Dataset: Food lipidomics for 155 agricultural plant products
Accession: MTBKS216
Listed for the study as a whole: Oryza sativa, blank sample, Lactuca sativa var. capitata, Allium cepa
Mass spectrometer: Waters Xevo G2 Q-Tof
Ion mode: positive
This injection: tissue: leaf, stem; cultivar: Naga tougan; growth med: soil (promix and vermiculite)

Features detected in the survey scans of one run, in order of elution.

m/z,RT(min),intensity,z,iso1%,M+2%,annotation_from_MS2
149.0240,1.35,5.3e3,1,10,-,
546.3641,1.52,5.8e3,1,27,7,
353.2682,1.54,7.6e4,1,23,3,
532.3475,1.54,6.3e4,1,30,6,
497.3101,1.54,2.4e4,1,30,5,
537.3038,1.54,9.8e3,1,32,-,
261.2217,1.54,9.4e3,-,-,-,
335.2588,1.54,9.3e3,1,26,-,
1051.6200,1.54,8.8e3,1,64,25,
515.3203,1.54,7.7e3,1,27,-,
573.3743,1.54,4.0e3,-,-,-,
574.3926,1.54,3.7e3,-,-,-,
538.3027,1.54,3.0e3,-,-,-,
243.2116,1.54,2.6e3,1,29,-,
560.3774,1.54,2.1e3,1,37,-,
1046.6498,1.54,2.0e3,-,-,-,
553.2797,1.54,1.9e3,1,27,-,
520.3389,1.62,1.0e4,1,25,-,LPC 18:2; C26H50NO7P [M+H]+
342.3010,1.71,2.5e3,-,-,-,
521.3417,1.72,1.8e3,-,-,-,
302.3023,1.74,1.9e3,-,-,-,
1033.5730,1.76,3.2e3,-,-,-,
1033.3236,1.76,3.1e3,1,18,-,
618.4268,1.77,1.9e3,1,47,-,
274.1581,1.80,2.6e3,-,-,-,
545.3485,1.82,3.7e3,-,-,-,
534.3649,1.82,2.2e3,-,-,-,
532.3551,1.82,2.1e3,1,43,-,
504.3237,1.83,1.4e4,1,30,7,
487.2973,1.83,5.5e3,1,27,7,
355.2846,1.83,3.0e3,1,27,-,
518.3366,1.83,2.7e3,1,23,-,
546.3652,1.84,3.4e3,1,43,-,
228.2327,1.85,3.1e3,1,16,-,
742.4724,1.87,2.0e3,-,-,-,
740.4575,1.90,5.3e3,1,44,-,
745.4129,1.91,2.6e3,1,39,-,
618.4298,1.91,2.2e3,1,53,-,
497.3432,1.92,2.2e3,-,-,-,
496.3386,1.94,8.8e3,-,-,-,
454.2930,1.95,2.7e3,1,22,-,
1033.3248,1.99,1.3e4,1,19,-,
1033.8264,1.99,8.1e3,-,-,-,
1032.8216,1.99,4.8e3,-,-,-,
1033.0737,2.00,1.1e4,2,112,-,
370.2955,2.01,2.7e3,1,23,-,
393.2775,2.01,2.7e3,1,22,-,
353.2683,2.02,9.9e3,1,31,3,
261.2212,2.02,3.4e3,-,-,-,
274.1592,2.02,2.3e3,-,-,-,
1022.5778,2.03,2.4e3,2,122,-,
1022.8275,2.04,3.1e3,-,-,-,
619.4333,2.07,6.4e3,1,36,-,
618.4279,2.07,7.1e3,-,-,-,
686.4480,2.09,2.1e3,-,-,-,
1054.5910,2.10,2.3e3,2,82,-,
1054.3355,2.10,2.1e3,2,111,-,
1029.3264,2.13,5.2e4,1,18,-,
1029.0756,2.13,4.0e4,2,114,-,
1029.8273,2.13,2.9e4,-,-,-,
1028.8242,2.13,1.9e4,-,-,-,
1371.4394,2.13,6.1e3,3,235,-,
1033.3326,2.13,2.9e3,2,76,-,
771.5011,2.16,3.3e3,1,59,20,
609.4525,2.16,2.6e3,-,-,-,
829.5078,2.16,2.1e3,-,-,-,
856.5401,2.18,9.1e3,1,39,-,
840.5484,2.18,6.0e3,1,56,13,
857.5416,2.18,4.5e3,-,-,-,
845.4984,2.18,2.4e3,1,52,-,
838.5306,2.18,2.3e3,-,-,-,
566.3810,2.19,2.0e5,1,32,6,
383.3167,2.19,2.9e3,-,-,-,
337.2710,2.29,1.9e3,-,-,-,
263.2356,2.30,5.2e3,1,15,-,
355.2825,2.30,4.7e3,-,-,-,
377.2654,2.30,2.5e3,-,-,-,
372.3079,2.30,1.8e3,-,-,-,
315.2520,2.31,3.7e4,1,18,-,
241.1796,2.31,2.6e3,1,8,-,
259.1896,2.31,2.0e3,-,-,-,
301.2361,2.31,2.0e3,-,-,-,
731.4393,2.35,3.5e3,-,-,-,
726.4787,2.36,6.4e3,1,49,14,
731.4313,2.36,4.3e3,-,-,-,
1163.0022,2.37,6.3e3,3,187,-,
256.2630,2.39,2.4e4,1,23,-,C16H34NO+
387.1305,2.39,1.9e3,-,-,-,
826.5170,2.41,2.0e3,1,48,-,
385.1289,2.41,1.9e3,-,-,-,
1152.9971,2.42,2.3e3,-,-,-,
524.3683,2.42,1.9e3,-,-,-,
1078.5531,2.48,2.0e3,-,-,-,
1157.6707,2.56,2.4e4,3,182,-,
601.4226,2.58,2.1e5,1,40,10,
600.4159,2.58,8.8e4,-,-,-,
583.4133,2.58,6.4e4,1,42,11,
565.4032,2.58,2.2e4,1,45,20,
181.1221,2.58,5.9e3,1,14,-,
1077.8852,2.58,2.5e3,1,40,-,
